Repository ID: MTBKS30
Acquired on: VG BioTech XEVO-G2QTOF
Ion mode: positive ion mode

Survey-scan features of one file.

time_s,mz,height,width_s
40,130.005,2.0e2,5
40,128.951,5.5e2,9
40,118.943,3.6e2,2
40,182.958,1.4e2,1
40,149.929,1.3e2,7
41,143.962,2.1e2,2
42,158.009,2.3e2,4
42,160.992,2.0e2,3
43,82.014,3.6e2,6
44,94.044,8.3e2,6
44,73.531,8.3e2,5
44,265.013,7.0e2,5
44,134.996,6.6e2,6
44,88.990,6.1e2,3
44,87.993,4.8e2,3
44,100.023,3.9e2,3
44,242.999,3.3e2,3
44,123.040,2.1e2,5
45,151.950,3.0e2,5
51,140.069,5.3e2,3
51,158.082,3.9e2,7
53,109.029,7.6e2,6
53,163.066,1.5e2,12
55,261.037,8.3e2,6
55,166.052,2.4e2,7
57,124.039,7.9e2,4
57,127.038,7.1e2,13
57,206.102,7.1e2,8
57,69.033,6.9e2,6
57,160.098,6.5e2,8
57,97.028,4.6e2,10
57,280.102,4.2e2,8
57,163.060,4.2e2,11
57,325.103,3.1e2,10
57,101.058,1.8e2,9
57,173.095,1.4e2,8
58,578.101,6.3e2,6
58,130.121,6.1e2,7
58,497.084,5.6e2,4
58,150.079,3.7e2,10
58,114.055,3.6e2,11
58,238.090,2.9e2,5
59,664.112,6.3e2,7
59,72.081,5.5e2,5
59,277.032,4.6e2,15
59,85.028,4.5e2,11
59,176.092,4.3e2,8
59,565.172,3.3e2,7
59,152.053,3.2e2,14
59,283.203,3.2e2,7
59,528.214,3.1e2,8
59,294.001,3.1e2,10
59,165.064,2.2e2,6
59,561.140,1.5e2,7
60,277.029,5.2e2,15
60,488.262,3.9e2,4
60,605.008,2.9e2,5
60,120.062,2.8e2,7
60,83.013,2.6e2,8
63,367.191,4.1e2,5
63,666.122,1.4e2,8
64,115.039,4.4e2,19
64,172.060,3.7e2,6
64,133.047,2.1e2,13
65,143.033,3.4e2,18
65,486.245,2.2e2,5
65,216.965,1.6e2,7
65,160.059,5.0e2,6
65,205.946,3.5e2,9
65,379.994,1.4e2,5
65,128.952,1.3e2,6
66,277.932,2.7e2,6
66,161.044,2.0e2,17
66,189.047,2.0e2,5
66,413.979,1.5e2,4
66,396.150,1.4e2,8
66,231.972,1.3e2,3
66,263.098,4.4e2,4
66,277.973,3.2e2,4
66,233.976,1.6e2,7
67,277.968,2.4e2,4
67,141.961,2.2e2,8
67,301.053,1.7e2,6
67,229.974,1.6e2,4
67,190.044,1.4e2,6
68,158.960,2.6e2,3
68,156.038,1.9e2,6
68,120.065,1.9e2,10
68,205.953,2.5e2,7
68,233.981,2.4e2,7
68,89.023,2.2e2,4
68,578.118,1.5e2,4
68,146.047,1.3e2,6
69,189.038,5.5e2,24
69,405.005,3.5e2,6
69,323.980,3.0e2,4
69,367.996,2.2e2,8
69,307.081,2.1e2,3
69,113.963,1.7e2,13
69,208.059,1.4e2,4
69,412.976,1.4e2,4
69,128.950,2.3e2,5
69,171.030,2.0e2,6
69,259.964,1.8e2,7
69,357.935,1.5e2,6
71,174.049,5.3e2,6
71,335.977,2.3e2,6
71,128.072,1.8e2,8
71,379.166,1.8e2,7
71,129.105,1.4e2,6
72,174.077,5.2e2,6
72,130.051,3.2e2,8
72,72.081,4.2e2,6
72,141.958,4.0e2,13
72,300.042,2.5e2,4
73,202.952,6.0e2,7
73,146.080,2.3e2,9
73,130.965,2.2e2,12
73,176.093,1.8e2,8
74,130.969,2.8e2,7
74,291.951,2.3e2,8
74,143.124,2.0e2,3
74,287.979,1.8e2,5
74,128.034,1.5e2,13
74,136.060,1.4e2,4
74,145.048,1.4e2,4
74,158.959,3.5e2,7
74,451.991,1.3e2,4
75,147.029,7.1e2,8
75,263.958,6.6e2,5
75,146.092,3.0e2,4
75,171.025,1.9e2,3
76,175.024,5.5e2,4
76,201.957,4.0e2,3
76,189.034,3.3e2,4
76,238.093,2.4e2,4
76,101.023,2.2e2,18
76,176.089,2.0e2,5
76,437.974,7.9e2,11
76,160.060,4.4e2,5
76,157.045,1.7e2,3
76,215.136,1.4e2,3
76,381.085,1.4e2,4
76,335.941,4.9e2,7
76,391.966,1.7e2,4
77,203.051,2.8e2,6
77,172.060,2.8e2,3
77,148.061,2.6e2,8
77,166.087,1.6e2,5
79,507.028,3.3e2,6
79,508.043,2.5e2,5
80,325.104,7.3e2,6
80,526.188,4.0e2,5
80,85.028,2.7e2,16
80,770.131,2.4e2,10
80,160.097,2.1e2,13
80,307.085,1.6e2,10
80,124.039,1.5e2,16
81,495.066,5.0e2,5
81,127.042,2.5e2,5
81,163.060,2.3e2,9
81,563.154,2.2e2,7
81,1031.236,1.8e2,8
81,375.024,1.6e2,7
83,337.195,4.9e2,5
83,496.082,3.4e2,7
83,150.058,2.6e2,8
83,127.038,2.6e2,7
83,425.146,1.6e2,5
84,147.078,3.1e2,11
84,689.115,1.8e2,4
85,174.052,4.5e2,23
85,231.098,3.9e2,8
85,580.108,3.8e2,8
85,427.016,2.8e2,7
85,426.156,1.9e2,11
85,286.092,1.5e2,7
85,153.127,1.4e2,16
87,162.076,4.6e2,10
87,385.098,4.4e2,5
87,773.165,4.0e2,10
87,689.100,3.4e2,5
87,414.045,3.4e2,5
87,309.166,3.2e2,9
87,305.966,2.6e2,21
87,85.030,2.0e2,9
87,294.002,2.0e2,6
87,774.156,1.8e2,6
87,215.972,1.7e2,9
88,167.082,6.4e2,10
88,130.122,5.9e2,11
88,303.065,4.3e2,14
88,1035.245,3.2e2,6
88,565.162,3.1e2,7
88,497.096,2.2e2,13
88,141.961,1.7e2,10
88,201.954,1.7e2,4
89,137.046,8.4e2,8
89,217.058,2.3e2,19
89,509.049,2.0e2,10
